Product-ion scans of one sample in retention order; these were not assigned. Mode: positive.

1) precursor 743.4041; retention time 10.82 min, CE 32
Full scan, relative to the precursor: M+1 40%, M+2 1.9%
strong (>30%): 391.179
medium (5-30%): 249.080 267.090 355.158 373.168
weak (<5%): 329.141 743.406

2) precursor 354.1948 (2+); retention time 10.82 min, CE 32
strong (>30%): 373.168
medium (5-30%): 81.070 275.164 299.200 300.203 317.212 374.171 391.179
weak (<5%): 95.085 107.086 129.070 143.085 171.116 201.127 281.192 318.216 329.141 392.178

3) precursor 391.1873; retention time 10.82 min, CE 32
strong (>30%): 249.080 267.090 373.169
medium (5-30%): 329.141 355.158
weak (<5%): 56.965 153.024 167.038 181.052 205.018 209.049 227.060 248.072 299.097 300.104 337.149 347.150 371.155

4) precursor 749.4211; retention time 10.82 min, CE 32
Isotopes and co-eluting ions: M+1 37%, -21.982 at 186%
strong (>30%): 397.197
medium (5-30%): 379.187
weak (<5%): 357.201

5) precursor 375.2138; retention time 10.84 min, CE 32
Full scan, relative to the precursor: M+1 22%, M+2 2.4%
strong (>30%): 375.214
weak (<5%): 357.197

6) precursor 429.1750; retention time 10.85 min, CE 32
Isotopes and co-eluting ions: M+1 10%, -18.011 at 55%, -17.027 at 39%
strong (>30%): 379.143 397.160 411.162
medium (5-30%): 227.060 245.071 302.792 361.131 397.041

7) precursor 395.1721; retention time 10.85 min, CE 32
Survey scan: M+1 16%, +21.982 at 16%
strong (>30%): 271.079 363.141 377.157 381.152
medium (5-30%): 161.891 169.061 215.253 230.085 315.172 375.161

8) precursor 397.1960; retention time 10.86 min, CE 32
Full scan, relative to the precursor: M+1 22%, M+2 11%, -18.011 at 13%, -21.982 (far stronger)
strong (>30%): 397.196
medium (5-30%): 379.189
weak (<5%): 256.296 281.116 312.214

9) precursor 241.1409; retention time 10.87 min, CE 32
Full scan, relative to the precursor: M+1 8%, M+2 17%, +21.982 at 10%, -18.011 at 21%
strong (>30%): 183.912 209.115 241.143
medium (5-30%): 105.034 201.924 227.026 227.938 229.004
weak (<5%): 84.960 99.081 157.101 162.872 182.942 183.942 196.924 203.941 208.983 226.959

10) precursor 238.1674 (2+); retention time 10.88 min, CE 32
strong (>30%): 224.064 229.162 238.171
medium (5-30%): 84.960 87.077 179.916 180.126 194.123 197.928 208.070 215.164 223.940 225.045 229.664 241.952
weak (<5%): 107.051 195.916 229.213

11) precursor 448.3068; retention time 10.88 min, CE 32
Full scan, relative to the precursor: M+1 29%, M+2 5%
strong (>30%): 403.304
medium (5-30%): 83.875 212.905 218.157 219.158 249.166 260.173 291.805 303.809 334.237 419.856 431.164 431.298

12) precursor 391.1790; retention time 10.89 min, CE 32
strong (>30%): 149.024 373.177
medium (5-30%): 71.086 167.035 249.081 267.091 293.108 303.154 329.152 355.162 377.176

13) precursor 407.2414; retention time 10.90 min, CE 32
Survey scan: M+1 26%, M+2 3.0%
strong (>30%): 390.237
medium (5-30%): 102.052 102.068 338.130 358.190 372.152 376.215 390.148
weak (<5%): 320.130 362.760

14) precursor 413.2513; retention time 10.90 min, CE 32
strong (>30%): 301.138 395.177
medium (5-30%): 80.113 101.072 110.025 171.003 189.017 298.148 377.170

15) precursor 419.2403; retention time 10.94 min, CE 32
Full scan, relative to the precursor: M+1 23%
strong (>30%): 419.240
weak (<5%): 401.229

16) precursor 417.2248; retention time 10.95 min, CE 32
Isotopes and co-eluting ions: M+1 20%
strong (>30%): 417.220
medium (5-30%): 385.202 399.205 403.207
weak (<5%): 72.938 239.054 249.083 309.134 315.158 329.177 347.191 355.189 365.180 367.180 373.176 383.181

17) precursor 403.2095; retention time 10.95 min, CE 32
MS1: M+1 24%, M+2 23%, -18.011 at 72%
strong (>30%): 403.205
medium (5-30%): 371.181 385.179
weak (<5%): 136.106 315.065 315.152 367.246 385.269 389.152

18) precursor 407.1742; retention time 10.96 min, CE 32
strong (>30%): 371.145 375.218 389.131 389.252
medium (5-30%): 61.950 319.132 337.138

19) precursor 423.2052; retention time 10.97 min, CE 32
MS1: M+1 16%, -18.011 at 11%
strong (>30%): 373.168 391.179 423.207
medium (5-30%): 355.158 405.199 409.189
weak (<5%): 249.081 267.090 300.100 315.127 318.110 329.148 333.139 345.176 347.154 371.149 387.192 403.209

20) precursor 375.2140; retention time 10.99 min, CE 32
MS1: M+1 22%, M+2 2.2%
strong (>30%): 375.214
medium (5-30%): 357.204

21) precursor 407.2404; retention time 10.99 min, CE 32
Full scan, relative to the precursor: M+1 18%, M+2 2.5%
strong (>30%): 407.242
medium (5-30%): 389.138
weak (<5%): 283.065 319.125 337.134 349.110 371.132 375.213 389.232

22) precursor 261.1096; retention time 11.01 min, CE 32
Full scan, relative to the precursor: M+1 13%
strong (>30%): 261.109
weak (<5%): 135.012

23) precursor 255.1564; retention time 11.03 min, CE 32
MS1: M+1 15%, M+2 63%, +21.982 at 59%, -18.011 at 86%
strong (>30%): 84.959 123.041 139.072 143.084 171.081 196.919 225.044 227.021 240.938 241.038
medium (5-30%): 80.948 109.101 157.102 195.113 204.233 211.025 223.063 241.950

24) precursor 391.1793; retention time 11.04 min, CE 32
strong (>30%): 149.023 373.166
medium (5-30%): 167.036 249.080 267.090 315.127 333.134 355.158
weak (<5%): 81.070 125.095 266.083 277.101 293.107 303.154 377.192 389.132

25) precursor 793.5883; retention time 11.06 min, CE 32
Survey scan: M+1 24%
strong (>30%): 72.081 86.097 110.072 381.171
medium (5-30%): 437.714

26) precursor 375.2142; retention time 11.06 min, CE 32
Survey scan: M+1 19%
strong (>30%): 375.214
medium (5-30%): 357.202

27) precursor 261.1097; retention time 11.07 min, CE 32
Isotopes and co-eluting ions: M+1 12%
strong (>30%): 261.109
weak (<5%): 84.959 105.070 119.085 131.086 133.065 135.012 145.100 168.920 201.041 214.961

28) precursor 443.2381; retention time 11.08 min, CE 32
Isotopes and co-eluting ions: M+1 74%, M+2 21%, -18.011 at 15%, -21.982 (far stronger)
strong (>30%): 443.236
medium (5-30%): 425.194
weak (<5%): 53.998 61.887 397.197

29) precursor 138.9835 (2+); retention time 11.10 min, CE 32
strong (>30%): 66.932 82.495 89.309 92.804 97.584 100.113 103.519 110.512 111.822 124.914 164.386 182.735 185.872 197.843 204.523 229.202 253.861 276.006

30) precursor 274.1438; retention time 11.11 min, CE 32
strong (>30%): 185.154
medium (5-30%): 227.976 256.216
weak (<5%): 84.960 86.096 143.084 148.120 158.106 160.120 172.121 182.942 183.913 185.191 189.054 214.169 219.869 220.878 221.883

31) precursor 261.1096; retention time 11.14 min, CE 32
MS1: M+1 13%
strong (>30%): 261.109
weak (<5%): 50.991 60.942 96.116 135.013 139.072 174.945

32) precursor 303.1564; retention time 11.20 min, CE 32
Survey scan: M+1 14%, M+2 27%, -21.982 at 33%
strong (>30%): 303.155
medium (5-30%): 270.914 288.925
weak (<5%): 84.960 100.129 106.852 121.063 163.794 218.884 242.922 274.851 285.184

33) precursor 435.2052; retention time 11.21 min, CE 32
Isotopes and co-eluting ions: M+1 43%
strong (>30%): 435.202
medium (5-30%): 80.948 335.203 373.166 417.199

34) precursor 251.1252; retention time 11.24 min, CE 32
strong (>30%): 173.012 187.027 188.970 206.980 218.980 236.992
medium (5-30%): 80.948 84.960 93.070 98.984 158.995 161.011 174.957 191.021 195.116 223.009

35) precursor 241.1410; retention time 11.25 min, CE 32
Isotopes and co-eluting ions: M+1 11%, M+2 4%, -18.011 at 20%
strong (>30%): 183.912 209.115 241.143
medium (5-30%): 84.960 105.033 201.923 227.025 227.938 229.004
weak (<5%): 50.002 55.935 81.069 168.926 182.940 208.987 209.070

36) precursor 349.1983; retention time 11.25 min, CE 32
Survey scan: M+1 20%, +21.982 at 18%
strong (>30%): 349.198
weak (<5%): 331.188

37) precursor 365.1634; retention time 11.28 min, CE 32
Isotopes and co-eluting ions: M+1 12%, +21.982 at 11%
strong (>30%): 347.151 365.165
medium (5-30%): 213.044 215.060 218.869 239.060 277.102 293.112 295.122 315.192 329.140 336.927
weak (<5%): 221.047 257.071 275.131 289.169 318.920 333.181

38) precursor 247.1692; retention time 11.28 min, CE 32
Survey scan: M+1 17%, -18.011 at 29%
strong (>30%): 84.960 131.086 133.065 145.101 159.117 183.912 184.911 186.925 187.149 189.016 201.164 203.144 218.954 219.027 219.174 229.197 232.929 233.039

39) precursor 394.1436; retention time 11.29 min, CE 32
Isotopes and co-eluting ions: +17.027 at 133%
strong (>30%): 292.113 348.255 362.123
medium (5-30%): 109.101 128.035 376.221

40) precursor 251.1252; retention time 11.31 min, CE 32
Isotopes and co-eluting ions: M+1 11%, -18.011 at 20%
strong (>30%): 98.984 173.010 188.971 206.980 218.980 236.990
medium (5-30%): 80.947 81.070 84.960 93.071 109.102 149.097 161.011 208.880

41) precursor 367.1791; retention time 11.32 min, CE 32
strong (>30%): 305.141 323.160 331.160 349.178
medium (5-30%): 53.928 93.960 148.115 174.990 183.032 197.009 199.027 223.025 287.133 295.124 313.147 317.199 317.364

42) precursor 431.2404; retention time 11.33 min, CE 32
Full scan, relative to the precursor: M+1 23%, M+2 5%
strong (>30%): 431.243
medium (5-30%): 289.052 395.131 399.209 413.137
weak (<5%): 295.118 302.814 307.065 373.197 381.198 385.184

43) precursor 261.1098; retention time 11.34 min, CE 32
strong (>30%): 56.965 84.960 129.073 131.087 133.018 135.013 135.081 153.024 169.926 186.930 201.046 203.939 204.936 214.964 218.868 220.880 232.973 247.052

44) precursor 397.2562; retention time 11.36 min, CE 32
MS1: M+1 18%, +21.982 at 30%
strong (>30%): 303.122 321.136 365.164 383.174
medium (5-30%): 56.965 205.092 223.100 259.138 275.132 277.149 285.157 311.136 329.143 347.153
weak (<5%): 267.155 284.249 323.222 339.151

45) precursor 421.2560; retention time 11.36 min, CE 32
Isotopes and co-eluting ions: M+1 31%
strong (>30%): 421.260
medium (5-30%): 389.166 403.257
weak (<5%): 61.959 123.118 371.158 385.214 407.178

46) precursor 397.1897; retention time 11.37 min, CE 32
strong (>30%): 303.122 321.136 365.164 383.174
medium (5-30%): 56.965 223.101 259.139 275.133 277.148 285.162 311.133 329.142 347.154
weak (<5%): 205.091 257.122 273.116 293.131 339.147

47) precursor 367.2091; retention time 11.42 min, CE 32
strong (>30%): 367.207
medium (5-30%): 305.142 323.158 349.186
weak (<5%): 67.911 331.160 339.210

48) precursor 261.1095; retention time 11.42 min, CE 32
strong (>30%): 84.960 133.017 133.101 135.014 145.101 153.024 169.925 173.051 185.930 186.931 201.046 203.104 203.939 204.938 214.962 232.971 247.051 258.902

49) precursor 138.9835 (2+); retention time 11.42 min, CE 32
strong (>30%): 109.156 157.501 158.152

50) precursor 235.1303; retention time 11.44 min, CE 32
strong (>30%): 84.960 189.044 235.129
medium (5-30%): 100.992 106.965 108.000 140.895 145.017 163.029 166.813 167.215 202.898 206.930 207.055 221.030

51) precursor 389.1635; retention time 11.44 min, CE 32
strong (>30%): 371.152 389.162
medium (5-30%): 319.119 357.207
weak (<5%): 74.108 80.948 245.087 255.071 302.821 304.140

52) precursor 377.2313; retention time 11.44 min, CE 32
strong (>30%): 341.211 377.228
medium (5-30%): 181.103 224.050 227.136 349.407 359.216

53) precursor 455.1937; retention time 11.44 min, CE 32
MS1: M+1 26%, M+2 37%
strong (>30%): 50.963 91.085 191.877 393.175 437.198

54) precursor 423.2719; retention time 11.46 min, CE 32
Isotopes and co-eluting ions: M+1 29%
strong (>30%): 423.278
medium (5-30%): 67.896 149.963 291.688 373.175 391.177 405.257

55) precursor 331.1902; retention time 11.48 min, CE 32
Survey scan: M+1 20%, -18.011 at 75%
strong (>30%): 295.168 313.179
medium (5-30%): 123.081 129.070 143.085 159.080 169.100 171.081 173.095 187.111 195.118 199.114 211.112 219.116 229.122 237.127 255.140 277.156

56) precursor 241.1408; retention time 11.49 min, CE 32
strong (>30%): 183.912
medium (5-30%): 84.960 99.081 105.034 165.902 182.941 196.922 198.994 201.924 203.939 208.984 209.116 217.129 223.133 227.025 227.098 227.939 229.003

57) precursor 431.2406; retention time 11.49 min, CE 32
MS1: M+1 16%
strong (>30%): 431.246
medium (5-30%): 399.212
weak (<5%): 72.935 108.952 136.818 166.167 220.044 260.162 304.179 353.890 413.232 417.190

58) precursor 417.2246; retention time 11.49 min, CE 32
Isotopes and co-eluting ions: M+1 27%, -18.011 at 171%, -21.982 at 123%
strong (>30%): 417.220
medium (5-30%): 381.174 385.202 399.192
weak (<5%): 50.077 270.207 299.200 302.768 375.146

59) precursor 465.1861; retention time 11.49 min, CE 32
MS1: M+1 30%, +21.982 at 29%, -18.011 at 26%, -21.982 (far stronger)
strong (>30%): 58.935 104.959 447.172

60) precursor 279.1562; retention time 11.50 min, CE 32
strong (>30%): 84.960 149.023
medium (5-30%): 80.948 143.884 167.084 190.872 208.883 232.928 233.070 235.895 251.087

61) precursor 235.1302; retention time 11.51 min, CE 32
strong (>30%): 235.129
medium (5-30%): 59.050 84.960 102.970 106.964 113.061 129.138 135.081 163.028 165.091 179.107 188.971 189.044 202.896 203.060 206.927 207.053 220.910

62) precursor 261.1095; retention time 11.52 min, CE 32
strong (>30%): 84.960 135.014 153.025 201.044 204.941 214.963 218.869 247.053
medium (5-30%): 72.937 100.949 116.983 136.077 168.924 184.915 186.933 220.885

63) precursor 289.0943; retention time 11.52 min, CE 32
strong (>30%): 257.114 275.077
medium (5-30%): 75.013 84.960 95.086 116.985 131.000 142.999 158.996 161.012 173.012 173.097 174.991 189.008 216.880 242.927 271.165

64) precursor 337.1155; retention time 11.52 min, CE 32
strong (>30%): 202.874 208.883 218.869 220.885
medium (5-30%): 67.935 102.102 139.009 190.875 201.865 219.875 258.863 276.878 301.215 308.903 319.224 322.925

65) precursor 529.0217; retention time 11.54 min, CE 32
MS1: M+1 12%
strong (>30%): 315.082 435.992 496.996 515.010
medium (5-30%): 72.939 115.149 283.092 293.081 300.073 302.796 353.231 407.019 425.021 469.018 487.028

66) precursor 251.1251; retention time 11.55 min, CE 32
strong (>30%): 161.011 173.011 188.970 206.979 218.979 236.991
medium (5-30%): 69.926 76.953 84.960 98.985 146.976 158.992 167.086 192.965 209.133 219.055

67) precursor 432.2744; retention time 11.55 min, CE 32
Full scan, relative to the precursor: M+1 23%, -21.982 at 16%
strong (>30%): 432.275
medium (5-30%): 121.924 302.779 352.187

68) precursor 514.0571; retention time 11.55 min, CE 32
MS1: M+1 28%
strong (>30%): 468.021 482.291 486.024
medium (5-30%): 80.947 100.110 128.832 236.088 406.013 481.276 500.051

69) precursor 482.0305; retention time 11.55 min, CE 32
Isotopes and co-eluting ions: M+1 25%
strong (>30%): 306.208 468.027
medium (5-30%): 61.991 86.096 201.869 203.879 236.088 264.092 291.805 303.805 307.800 319.799 405.879 406.012 419.849 449.894 453.896

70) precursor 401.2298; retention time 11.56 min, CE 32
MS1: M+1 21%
strong (>30%): 401.230
weak (<5%): 383.221

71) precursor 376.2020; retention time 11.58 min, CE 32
strong (>30%): 376.205
weak (<5%): 71.898 94.046 94.058 219.112 315.187 331.183 344.178 358.206

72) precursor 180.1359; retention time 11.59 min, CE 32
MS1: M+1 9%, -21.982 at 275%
strong (>30%): 84.960
medium (5-30%): 88.953 100.953 102.969 116.986 180.139
weak (<5%): 87.945 117.955 127.957 134.996 145.969 149.024 163.039

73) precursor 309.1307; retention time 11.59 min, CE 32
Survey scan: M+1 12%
strong (>30%): 309.130
weak (<5%): 72.937 190.873 208.883 218.869 262.895

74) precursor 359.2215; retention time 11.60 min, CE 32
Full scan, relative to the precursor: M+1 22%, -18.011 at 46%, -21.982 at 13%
strong (>30%): 323.201 341.212 359.225
medium (5-30%): 81.070 91.054 93.070 129.069 143.086 145.101 157.101 159.081 169.101 171.079 185.094 225.128 243.139 305.188 313.209

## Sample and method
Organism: Homo sapiens
Mass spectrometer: Thermo Q Exactive HF-X Orbitrap
Study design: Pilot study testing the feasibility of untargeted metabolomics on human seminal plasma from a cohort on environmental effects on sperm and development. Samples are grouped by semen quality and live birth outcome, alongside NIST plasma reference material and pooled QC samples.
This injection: clinical group: normal semen quality; birth outcome: Not-live birth; material: seminal plasma; seminal quality: NSQ
Title: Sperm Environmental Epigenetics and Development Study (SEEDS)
